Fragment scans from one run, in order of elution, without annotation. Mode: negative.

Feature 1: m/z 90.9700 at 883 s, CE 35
MAIN PEAKS: 74.9895,90.9701. OTHER PEAKS: 50.0024,56.0066,59.9662,89.0287.

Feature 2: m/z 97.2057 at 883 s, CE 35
MAIN PEAKS: 79.9561.

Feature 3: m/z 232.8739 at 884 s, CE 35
MAIN PEAKS: 96.9588,152.9166,232.8740. OTHER PEAKS: 170.9273.

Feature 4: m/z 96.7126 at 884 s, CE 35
MAIN PEAKS: 79.9561.

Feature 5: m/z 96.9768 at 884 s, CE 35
MAIN PEAKS: 79.9561.

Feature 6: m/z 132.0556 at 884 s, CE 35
MAIN PEAKS: 65.0133,67.0289,91.0289,105.0446,132.0556. OTHER PEAKS: 74.9924,77.0130,81.0445,93.0000.

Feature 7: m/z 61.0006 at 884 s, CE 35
MAIN PEAKS: 60.9919.

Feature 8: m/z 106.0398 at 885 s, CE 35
MAIN PEAKS: 106.0398. OTHER PEAKS: 59.9952,64.0180,65.0133,79.0289.

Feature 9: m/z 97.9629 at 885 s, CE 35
MAIN PEAKS: 80.9555,97.9628. OTHER PEAKS: 80.9602,81.9518.

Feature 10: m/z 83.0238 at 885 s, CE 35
MAIN PEAKS: 83.0238. OTHER PEAKS: 65.0133.

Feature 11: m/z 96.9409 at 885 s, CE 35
MAIN PEAKS: 79.9561.

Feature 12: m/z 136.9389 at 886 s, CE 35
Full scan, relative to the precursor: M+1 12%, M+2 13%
MAIN PEAKS: 136.9389.

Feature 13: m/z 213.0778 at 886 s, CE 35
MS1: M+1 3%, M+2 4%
MAIN PEAKS: 64.9690,213.0780. OTHER PEAKS: 63.9612,92.0494,93.0527,136.0428,141.0005,142.0041,147.0999,149.1155.

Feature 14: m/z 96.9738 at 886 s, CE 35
MAIN PEAKS: 79.9561.

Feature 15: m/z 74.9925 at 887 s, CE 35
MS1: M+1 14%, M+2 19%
MAIN PEAKS: 74.9926.

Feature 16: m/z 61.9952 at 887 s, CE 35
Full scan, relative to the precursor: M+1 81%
MAIN PEAKS: 61.9871,61.9952.

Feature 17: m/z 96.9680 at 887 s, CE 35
MAIN PEAKS: 79.9561.

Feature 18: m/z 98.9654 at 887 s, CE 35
MAIN PEAKS: 81.9519.

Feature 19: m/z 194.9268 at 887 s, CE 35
MAIN PEAKS: 96.9589.

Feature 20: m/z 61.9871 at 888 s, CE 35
MAIN PEAKS: 61.9871,61.9952.

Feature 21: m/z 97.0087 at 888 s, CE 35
MAIN PEAKS: 79.9561.

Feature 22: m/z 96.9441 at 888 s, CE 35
MAIN PEAKS: 79.9561.

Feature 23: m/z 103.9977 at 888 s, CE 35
MAIN PEAKS: 60.0079. OTHER PEAKS: 63.0247,64.0056.

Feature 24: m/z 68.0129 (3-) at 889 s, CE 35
MAIN PEAKS: 50.0024,68.0129. OTHER PEAKS: 65.9972.

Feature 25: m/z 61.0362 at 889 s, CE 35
MAIN PEAKS: 60.9919.

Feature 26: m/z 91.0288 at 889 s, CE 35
MAIN PEAKS: 50.0024,74.9895,91.0289. OTHER PEAKS: 59.9662,62.0580.

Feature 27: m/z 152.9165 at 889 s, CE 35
MAIN PEAKS: 152.9167.

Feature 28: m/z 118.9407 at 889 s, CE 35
MAIN PEAKS: 95.9510,118.9409.

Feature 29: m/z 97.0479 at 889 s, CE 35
MAIN PEAKS: 79.9561.

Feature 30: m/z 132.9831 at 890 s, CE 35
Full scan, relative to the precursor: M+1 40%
MAIN PEAKS: 93.0001,132.9833. OTHER PEAKS: 65.0132,67.0289,74.9895,74.9926,91.0290,92.0243,106.0398,115.0026.

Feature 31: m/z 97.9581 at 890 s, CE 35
MAIN PEAKS: 97.9583. OTHER PEAKS: 80.9555,80.9603,81.9519.

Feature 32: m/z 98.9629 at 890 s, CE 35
MAIN PEAKS: 81.9519,98.9629.

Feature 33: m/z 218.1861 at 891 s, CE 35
MAIN PEAKS: 136.9390,137.9397,138.9364. OTHER PEAKS: 96.9589,98.9546.

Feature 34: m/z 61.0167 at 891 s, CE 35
MAIN PEAKS: 60.9919.

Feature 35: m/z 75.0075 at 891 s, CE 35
MAIN PEAKS: 59.9660.

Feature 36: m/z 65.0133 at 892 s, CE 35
MAIN PEAKS: 65.0133. OTHER PEAKS: 64.0054,64.9690.

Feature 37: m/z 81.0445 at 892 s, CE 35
MAIN PEAKS: 65.0133,81.0445. OTHER PEAKS: 64.0180,78.9469,78.9577.

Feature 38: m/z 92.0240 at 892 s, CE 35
MAIN PEAKS: 65.0133,92.0242. OTHER PEAKS: 50.0024,51.0057,75.9892.

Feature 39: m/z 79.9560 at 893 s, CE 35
MAIN PEAKS: 79.9561.

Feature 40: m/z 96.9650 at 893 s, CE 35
MAIN PEAKS: 79.9561.

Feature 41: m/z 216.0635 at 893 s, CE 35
MAIN PEAKS: 96.9588,136.9390.

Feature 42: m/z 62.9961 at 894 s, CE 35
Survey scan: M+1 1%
MAIN PEAKS: 62.9961.

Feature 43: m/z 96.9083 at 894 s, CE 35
MAIN PEAKS: 79.9561.

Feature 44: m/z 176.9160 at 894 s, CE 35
MAIN PEAKS: 96.9588,136.9389. OTHER PEAKS: 176.9163.

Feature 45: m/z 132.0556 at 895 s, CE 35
MAIN PEAKS: 67.0289,81.0446,91.0289,105.0446,132.0556. OTHER PEAKS: 64.0180,65.0133,72.9368,74.9925,89.0132.

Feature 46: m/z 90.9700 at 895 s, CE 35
MAIN PEAKS: 90.9701. OTHER PEAKS: 50.0024,59.9661,60.9520,61.8935,61.9805,66.9306,72.8939,74.8739,74.9895.

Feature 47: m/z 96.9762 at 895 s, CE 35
MAIN PEAKS: 79.9561.

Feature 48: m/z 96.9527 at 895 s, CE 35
MAIN PEAKS: 79.9561.

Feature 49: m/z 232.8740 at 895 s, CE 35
MAIN PEAKS: 96.9588,152.9166,232.8739. OTHER PEAKS: 170.9273.

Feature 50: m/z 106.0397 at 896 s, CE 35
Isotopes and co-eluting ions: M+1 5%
MAIN PEAKS: 106.0398. OTHER PEAKS: 64.0180,65.0133,79.0289.

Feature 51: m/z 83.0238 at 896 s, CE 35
MAIN PEAKS: 83.0238. OTHER PEAKS: 58.0754,65.0132,66.9579,68.0003.

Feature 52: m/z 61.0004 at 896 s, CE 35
MAIN PEAKS: 60.9918.

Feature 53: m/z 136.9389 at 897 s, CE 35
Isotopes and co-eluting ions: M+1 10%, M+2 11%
MAIN PEAKS: 136.9389.

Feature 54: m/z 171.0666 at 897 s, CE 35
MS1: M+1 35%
MAIN PEAKS: 65.0133,78.9578,89.0132,105.0446,127.0752,130.0398,144.0556,152.9167,171.0667. OTHER PEAKS: 129.0448.

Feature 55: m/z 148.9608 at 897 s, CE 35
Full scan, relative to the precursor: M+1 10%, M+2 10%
MAIN PEAKS: 74.9925,148.9608. OTHER PEAKS: 106.0397.

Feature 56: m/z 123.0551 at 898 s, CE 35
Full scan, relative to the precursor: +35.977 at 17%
MAIN PEAKS: 65.0132,81.0446,82.0286,123.0552. OTHER PEAKS: 58.0286,64.0180,79.0287,82.0396,95.0126,96.0443.

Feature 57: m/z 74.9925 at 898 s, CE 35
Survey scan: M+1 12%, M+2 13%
MAIN PEAKS: 74.9925.

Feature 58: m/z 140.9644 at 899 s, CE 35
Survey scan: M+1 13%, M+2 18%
MAIN PEAKS: 74.9925. OTHER PEAKS: 63.9611.

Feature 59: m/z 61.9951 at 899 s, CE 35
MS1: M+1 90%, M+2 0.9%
MAIN PEAKS: 61.9871,61.9951.

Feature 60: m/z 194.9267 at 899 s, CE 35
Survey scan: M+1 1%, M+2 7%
MAIN PEAKS: 96.9588,136.9390,194.9299.

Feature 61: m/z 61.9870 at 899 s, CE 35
MAIN PEAKS: 61.9871,61.9951.

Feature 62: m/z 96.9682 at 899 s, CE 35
MAIN PEAKS: 79.9561.

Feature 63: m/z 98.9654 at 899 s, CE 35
MAIN PEAKS: 81.9519,98.9628.

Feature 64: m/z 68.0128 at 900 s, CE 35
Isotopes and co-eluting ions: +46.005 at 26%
MAIN PEAKS: 50.0024,68.0129. OTHER PEAKS: 65.9972.

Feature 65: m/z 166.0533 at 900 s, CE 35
MAIN PEAKS: 79.9561,166.0535. OTHER PEAKS: 80.9639,81.0444,82.0398,97.0396,122.0316,124.0505.

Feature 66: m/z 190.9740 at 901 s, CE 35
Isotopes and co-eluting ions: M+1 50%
MAIN PEAKS: 111.0076,164.9385,190.9741. OTHER PEAKS: 85.0283,87.0075,90.9701,108.0555,132.9830,149.0826,150.9586.

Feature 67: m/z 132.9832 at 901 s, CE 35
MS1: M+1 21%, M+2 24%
MAIN PEAKS: 132.9832. OTHER PEAKS: 65.0133,71.0126,74.9925,82.0397,91.0289,92.0323,93.0000,106.0398,115.0025.

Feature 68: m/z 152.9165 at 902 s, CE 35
MAIN PEAKS: 152.9166. OTHER PEAKS: 74.9924,134.9593.

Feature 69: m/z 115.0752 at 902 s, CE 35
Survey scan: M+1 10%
MAIN PEAKS: 71.0490,73.0395,74.9925,115.0752. OTHER PEAKS: 63.8966,71.0126,80.9934,86.8824,97.0282,112.0293.

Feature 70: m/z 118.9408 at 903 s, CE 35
MAIN PEAKS: 95.9510,118.9409. OTHER PEAKS: 92.0129.

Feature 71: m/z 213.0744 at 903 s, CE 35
MAIN PEAKS: 64.9691,213.0781. OTHER PEAKS: 63.9612,92.0493,93.0527,136.0428,141.0006,142.0042,147.0999,149.1156.

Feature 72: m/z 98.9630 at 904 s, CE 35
MAIN PEAKS: 81.9519,98.9629.

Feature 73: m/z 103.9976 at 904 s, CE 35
MAIN PEAKS: 60.0078. OTHER PEAKS: 70.9313,79.9089,84.0333,86.9315.

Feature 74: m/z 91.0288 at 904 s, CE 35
MAIN PEAKS: 50.0024,74.9895,91.0289. OTHER PEAKS: 58.9783,59.9660.

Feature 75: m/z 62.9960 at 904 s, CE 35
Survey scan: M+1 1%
MAIN PEAKS: 62.9961.

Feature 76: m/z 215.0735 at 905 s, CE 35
MAIN PEAKS: 66.9648,215.0734. OTHER PEAKS: 65.9570,93.0526,142.9963,143.9996,144.0079,147.0997,148.9608,149.1154.

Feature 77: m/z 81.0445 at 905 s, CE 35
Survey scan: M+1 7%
MAIN PEAKS: 65.0133,81.0446. OTHER PEAKS: 64.0181,78.9578.

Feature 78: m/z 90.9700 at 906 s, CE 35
MAIN PEAKS: 90.9701. OTHER PEAKS: 50.0024,58.0030,73.0124,73.0591,74.9895.

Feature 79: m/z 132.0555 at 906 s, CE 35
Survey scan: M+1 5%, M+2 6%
MAIN PEAKS: 67.0290,81.0446,91.0290,105.0447,132.0557. OTHER PEAKS: 64.0180,65.0133,74.9926,77.0133,93.0001.

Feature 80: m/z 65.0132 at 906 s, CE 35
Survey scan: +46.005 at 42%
MAIN PEAKS: 65.0132. OTHER PEAKS: 64.0055,64.9690.

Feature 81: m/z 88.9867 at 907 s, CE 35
MAIN PEAKS: 60.9919,88.9867. OTHER PEAKS: 54.9129,58.9296,59.0126,59.9493,74.9926,87.0326.

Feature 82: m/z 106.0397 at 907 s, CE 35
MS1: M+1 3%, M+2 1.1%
MAIN PEAKS: 106.0398. OTHER PEAKS: 59.9953,64.0180,65.0132,69.9108,80.0201.

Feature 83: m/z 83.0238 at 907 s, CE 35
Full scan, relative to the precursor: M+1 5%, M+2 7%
MAIN PEAKS: 83.0238. OTHER PEAKS: 65.0133,66.9580,71.0780.

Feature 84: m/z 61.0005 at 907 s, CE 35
MAIN PEAKS: 60.9918.

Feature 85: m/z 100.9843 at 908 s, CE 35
MAIN PEAKS: 56.9946,57.0334,58.0286,60.9918,71.0838,74.9925.

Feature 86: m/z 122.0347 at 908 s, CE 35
MAIN PEAKS: 79.0289,82.0160,95.0238,122.0351. OTHER PEAKS: 52.0089,83.0682,90.9740,94.0285,98.1209,103.0507.

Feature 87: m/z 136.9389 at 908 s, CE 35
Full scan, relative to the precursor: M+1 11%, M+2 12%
MAIN PEAKS: 136.9390. OTHER PEAKS: 136.8616.

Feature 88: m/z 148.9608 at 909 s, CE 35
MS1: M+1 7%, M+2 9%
MAIN PEAKS: 74.9925,148.9608. OTHER PEAKS: 75.9933.

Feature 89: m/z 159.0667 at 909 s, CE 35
MAIN PEAKS: 65.0133,74.9925,78.9176,106.0398,118.0397,118.9408,132.0556,159.0665. OTHER PEAKS: 76.9901,93.0527.

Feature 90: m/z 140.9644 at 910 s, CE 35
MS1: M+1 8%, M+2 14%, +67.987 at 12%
MAIN PEAKS: 74.9925. OTHER PEAKS: 63.9612.

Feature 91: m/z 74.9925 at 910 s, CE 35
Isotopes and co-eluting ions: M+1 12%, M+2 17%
MAIN PEAKS: 74.9925.

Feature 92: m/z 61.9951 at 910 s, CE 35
MAIN PEAKS: 61.9871,61.9952.

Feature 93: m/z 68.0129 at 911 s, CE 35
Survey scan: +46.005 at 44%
MAIN PEAKS: 50.0024,68.0129. OTHER PEAKS: 65.9973.

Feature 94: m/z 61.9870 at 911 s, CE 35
MAIN PEAKS: 61.9871,61.9951.

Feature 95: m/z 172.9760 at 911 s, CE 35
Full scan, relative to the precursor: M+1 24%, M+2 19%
MAIN PEAKS: 74.9925,90.9701,132.0556,132.9832,154.9463,172.9760. OTHER PEAKS: 65.0132,85.0282,146.0352,154.9586.

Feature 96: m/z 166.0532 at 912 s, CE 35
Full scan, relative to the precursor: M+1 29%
MAIN PEAKS: 79.9561,166.0536. OTHER PEAKS: 80.9639,90.0086,97.0395,122.0317,124.0504.

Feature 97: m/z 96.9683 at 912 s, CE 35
MAIN PEAKS: 78.9578,79.9561.

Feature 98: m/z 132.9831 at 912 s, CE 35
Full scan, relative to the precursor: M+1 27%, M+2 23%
MAIN PEAKS: 132.9832. OTHER PEAKS: 65.0133,67.0288,71.0126,74.9926,91.0289,92.0322,93.0001,106.0398,115.0025.

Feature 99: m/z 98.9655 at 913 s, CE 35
MAIN PEAKS: 81.9519,98.9629.

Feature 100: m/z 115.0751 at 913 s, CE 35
MAIN PEAKS: 74.9926,115.0753. OTHER PEAKS: 59.0127,59.9182,71.0126,71.0491,73.0396,74.9316,84.0654,107.8901.

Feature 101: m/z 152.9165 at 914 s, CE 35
MAIN PEAKS: 152.9166. OTHER PEAKS: 74.9926,78.9577,134.9595.

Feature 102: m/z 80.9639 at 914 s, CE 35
MAIN PEAKS: 80.9639. OTHER PEAKS: 64.0179,65.0132.

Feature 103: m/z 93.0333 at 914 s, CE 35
MAIN PEAKS: 93.0333. OTHER PEAKS: 65.0133,65.0384,65.9972,66.0083,66.0166,66.0337,73.0102,74.9896,90.9701.

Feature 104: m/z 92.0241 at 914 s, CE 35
MAIN PEAKS: 65.0133,92.0241. OTHER PEAKS: 50.0024.

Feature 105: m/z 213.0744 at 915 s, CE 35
MAIN PEAKS: 64.9690,213.0779. OTHER PEAKS: 63.9612,92.0492,93.0526,136.0427,141.0004,142.0042,147.0998,149.1154.

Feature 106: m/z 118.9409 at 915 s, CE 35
MAIN PEAKS: 95.9510,118.9409. OTHER PEAKS: 91.0287,92.0130.

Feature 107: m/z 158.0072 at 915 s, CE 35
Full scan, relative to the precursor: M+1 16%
MAIN PEAKS: 92.0493,158.0074. OTHER PEAKS: 74.9926,78.9176,80.9678,81.9757,106.0399,118.9408,131.0352,134.9806.

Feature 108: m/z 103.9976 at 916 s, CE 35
MAIN PEAKS: 60.0078. OTHER PEAKS: 58.9168,78.0490,80.9249,97.0341.

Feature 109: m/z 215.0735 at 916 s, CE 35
MAIN PEAKS: 66.9648,215.0735. OTHER PEAKS: 65.9570,93.0526,138.0386,143.9999,144.0078,147.0998,148.9609,149.1155.

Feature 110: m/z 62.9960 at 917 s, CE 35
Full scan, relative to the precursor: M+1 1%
MAIN PEAKS: 62.9961. OTHER PEAKS: 60.9919.

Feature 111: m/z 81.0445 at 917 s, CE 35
MAIN PEAKS: 65.0133,81.0445. OTHER PEAKS: 64.0181.

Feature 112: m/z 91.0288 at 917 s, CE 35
MAIN PEAKS: 50.0024,74.9895,91.0289. OTHER PEAKS: 64.0181,73.0301.

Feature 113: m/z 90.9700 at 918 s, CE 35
MAIN PEAKS: 90.9701. OTHER PEAKS: 50.0024,54.0107,59.9660,71.9823,74.9895,83.0095.

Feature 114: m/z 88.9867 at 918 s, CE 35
MAIN PEAKS: 60.9919,88.9866. OTHER PEAKS: 57.9172,72.9916,74.9923,83.0942.

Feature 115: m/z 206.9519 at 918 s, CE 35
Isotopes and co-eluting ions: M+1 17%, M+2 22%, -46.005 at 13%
MAIN PEAKS: 206.9518. OTHER PEAKS: 61.0300,72.0610,74.9925,122.1065,132.9832,136.9389,180.1726,195.9291.

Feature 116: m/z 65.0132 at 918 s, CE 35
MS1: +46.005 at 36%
MAIN PEAKS: 65.0133. OTHER PEAKS: 64.0054,64.9690.

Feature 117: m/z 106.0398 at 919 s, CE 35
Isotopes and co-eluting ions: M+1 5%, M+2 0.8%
MAIN PEAKS: 106.0398. OTHER PEAKS: 59.9952,64.0180,65.0133,68.9774,74.9062,79.0288,95.9625.

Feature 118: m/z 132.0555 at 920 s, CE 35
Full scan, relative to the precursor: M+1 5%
MAIN PEAKS: 67.0289,74.9926,81.0445,91.0289,105.0446,132.0556. OTHER PEAKS: 58.0287,64.0180,65.0133,130.0397.

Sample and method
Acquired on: Q Exactive
Method: HILIC negative mode DDA
Run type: pooled QC
Run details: chromatography: HILIC; SeQuant ZIC- pHILIC (150 x 2.1mm,5um); material: Marine particulate matter
Study: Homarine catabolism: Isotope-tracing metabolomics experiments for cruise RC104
